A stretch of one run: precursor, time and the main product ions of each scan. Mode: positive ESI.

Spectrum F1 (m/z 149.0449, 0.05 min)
LARGE (over 20%): 149.0447, 121.0288, 93.0372, 91.0579, 75.0266, 73.0475 | MEDIUM (5 to 20%): 138.9864, 121.0383, 116.9664, 115.9703, 79.9496, 54.9206

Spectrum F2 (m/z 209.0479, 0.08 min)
LARGE (over 20%): 203.9377 | MEDIUM (5 to 20%): 108.9420, 84.9019, 82.0269

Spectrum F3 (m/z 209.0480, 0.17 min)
LARGE (over 20%): 203.9386 | MEDIUM (5 to 20%): 143.9646, 106.9033

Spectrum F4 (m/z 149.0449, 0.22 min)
LARGE (over 20%): 149.0443, 121.0285, 115.9704, 93.0374, 91.0579, 75.0268, 73.0474 | MEDIUM (5 to 20%): 138.9866, 116.9667, 89.8964, 79.9496, 65.0391

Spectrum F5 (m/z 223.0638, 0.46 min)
LARGE (over 20%): 166.0863, 120.0810 | MEDIUM (5 to 20%): 223.0637, 177.1018 | SMALL (up to 5%): 129.1017, 91.0578, 86.0968, 84.0813, 73.0474, 70.0658

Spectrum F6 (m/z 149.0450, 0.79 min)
LARGE (over 20%): 149.0451, 121.0285, 93.0377, 91.0579, 75.0268, 73.0473 | MEDIUM (5 to 20%): 138.9857, 115.9705, 111.9813, 111.0455, 65.0392

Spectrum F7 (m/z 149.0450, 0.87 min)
LARGE (over 20%): 149.0445, 121.0286, 115.9702, 93.0375, 91.0579, 75.0267, 73.0474 | MEDIUM (5 to 20%): 138.9873, 121.0382, 116.9663, 102.0378, 97.0442, 79.9491, 65.0391

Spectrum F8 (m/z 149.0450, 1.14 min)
LARGE (over 20%): 149.0446, 121.0288, 115.9700, 93.0373, 91.0579, 75.0267, 73.0473 | MEDIUM (5 to 20%): 138.9856, 121.0379, 93.0426, 79.9493, 65.0391

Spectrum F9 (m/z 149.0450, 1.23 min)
LARGE (over 20%): 149.0442, 121.0391, 121.0286, 115.9703, 93.0369, 91.0580, 75.0268, 73.0474 | MEDIUM (5 to 20%): 116.9666, 107.0522, 65.0394

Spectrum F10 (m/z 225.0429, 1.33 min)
LARGE (over 20%): 225.0425 | MEDIUM (5 to 20%): 56.8418 | SMALL (up to 5%): 155.3662, 114.2216, 72.0108

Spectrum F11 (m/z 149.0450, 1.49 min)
LARGE (over 20%): 149.0446, 121.0284, 115.9702, 93.0374, 91.0579, 75.0268, 73.0474 | MEDIUM (5 to 20%): 138.9862, 116.9662, 113.9641, 65.0393

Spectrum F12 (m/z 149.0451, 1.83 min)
LARGE (over 20%): 149.0448, 121.0287, 115.9701, 93.0376, 91.0581, 73.0473 | MEDIUM (5 to 20%): 138.9862, 121.0373, 116.9664, 79.9496, 75.0268, 65.0391

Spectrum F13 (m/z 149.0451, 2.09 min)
LARGE (over 20%): 149.0452, 121.0289, 115.9701, 93.0372, 91.0579, 75.0268, 73.0475 | MEDIUM (5 to 20%): 138.9860, 65.0391

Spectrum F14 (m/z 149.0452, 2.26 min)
LARGE (over 20%): 149.0444, 121.0284, 93.0377, 91.0579, 75.0268, 73.0474 | MEDIUM (5 to 20%): 121.0387, 116.9664, 115.9704, 65.0392, 57.9143, 50.9343

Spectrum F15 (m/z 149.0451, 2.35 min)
LARGE (over 20%): 149.0450, 121.0285, 115.9696, 93.0378, 91.0579, 75.0267, 73.0473 | MEDIUM (5 to 20%): 138.9863, 116.9666, 79.9492, 65.0392, 55.0448

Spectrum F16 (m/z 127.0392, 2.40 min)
LARGE (over 20%): 127.0391 | MEDIUM (5 to 20%): 116.9662, 109.0287, 99.0444, 81.0340, 71.0497, 55.0184, 53.0391 | SMALL (up to 5%): 86.0967, 85.0295, 57.0342

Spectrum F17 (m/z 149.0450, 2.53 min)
LARGE (over 20%): 149.0443, 121.0286, 115.9704, 93.0374, 91.0580, 75.0267, 73.0472 | MEDIUM (5 to 20%): 123.0123, 121.0385, 65.8918

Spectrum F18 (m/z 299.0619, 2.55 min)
LARGE (over 20%): 299.0616 | MEDIUM (5 to 20%): 285.0289, 283.0294, 268.9935, 91.0577

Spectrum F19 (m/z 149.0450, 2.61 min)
LARGE (over 20%): 149.0452, 121.0288, 93.0372, 91.0579, 75.0268, 73.0473, 65.0392 | MEDIUM (5 to 20%): 138.1511, 115.9699, 77.1065

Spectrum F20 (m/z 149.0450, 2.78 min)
LARGE (over 20%): 149.0447, 121.0288, 115.9704, 93.0376, 91.0581, 75.0269, 73.0473 | MEDIUM (5 to 20%): 141.8499, 133.0138, 86.0629, 65.0390

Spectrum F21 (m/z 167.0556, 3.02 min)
LARGE (over 20%): 167.0551, 79.0546, 68.0047, 56.9243

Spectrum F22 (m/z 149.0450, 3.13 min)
LARGE (over 20%): 149.0449, 121.0287, 115.9702, 93.0376, 91.0578, 75.0267, 73.0474 | MEDIUM (5 to 20%): 65.0393

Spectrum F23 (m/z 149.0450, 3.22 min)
LARGE (over 20%): 149.0446, 121.0285, 93.0373, 91.0578, 75.0267, 73.0473 | MEDIUM (5 to 20%): 121.0389, 115.9703, 65.0392

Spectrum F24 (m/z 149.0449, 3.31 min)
LARGE (over 20%): 149.0449, 121.0289, 93.0369, 91.0579, 75.0270, 73.0474 | MEDIUM (5 to 20%): 146.8627, 116.9668, 115.9702, 65.0394

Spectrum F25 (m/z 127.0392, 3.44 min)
LARGE (over 20%): 127.0392 | MEDIUM (5 to 20%): 109.0283, 99.0444, 81.0340, 71.0497, 55.0186, 53.0394 | SMALL (up to 5%): 86.0967

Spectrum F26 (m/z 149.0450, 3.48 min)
LARGE (over 20%): 149.0448, 121.0285, 115.9697, 93.0375, 91.0579, 75.0268, 73.0474 | MEDIUM (5 to 20%): 121.0389, 65.0392

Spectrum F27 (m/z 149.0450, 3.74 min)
LARGE (over 20%): 149.0448, 121.0285, 115.9703, 93.0372, 91.0580, 75.0268, 73.0474 | MEDIUM (5 to 20%): 121.0387, 67.9587, 65.0393

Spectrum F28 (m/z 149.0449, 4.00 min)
LARGE (over 20%): 149.0447, 121.0287, 93.0369, 91.0579, 73.0472 | MEDIUM (5 to 20%): 138.9867, 115.9702, 75.0266, 65.0393

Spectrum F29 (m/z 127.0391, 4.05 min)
LARGE (over 20%): 127.0392 | MEDIUM (5 to 20%): 109.0285, 99.0442, 81.0340, 71.0497, 55.0187 | SMALL (up to 5%): 116.9671, 86.0968, 53.0394

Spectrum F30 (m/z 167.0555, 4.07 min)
LARGE (over 20%): 167.0553, 149.0235 | MEDIUM (5 to 20%): 107.0856, 84.9604

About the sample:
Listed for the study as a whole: Botrytis cinerea, Bacillus subtilis
MS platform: Q Exactive HF
Preparation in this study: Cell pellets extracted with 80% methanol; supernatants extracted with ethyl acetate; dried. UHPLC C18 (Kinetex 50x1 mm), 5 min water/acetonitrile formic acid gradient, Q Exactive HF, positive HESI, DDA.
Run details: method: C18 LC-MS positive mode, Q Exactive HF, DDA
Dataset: Botrytis-Bacillus - Interaction
Keywords: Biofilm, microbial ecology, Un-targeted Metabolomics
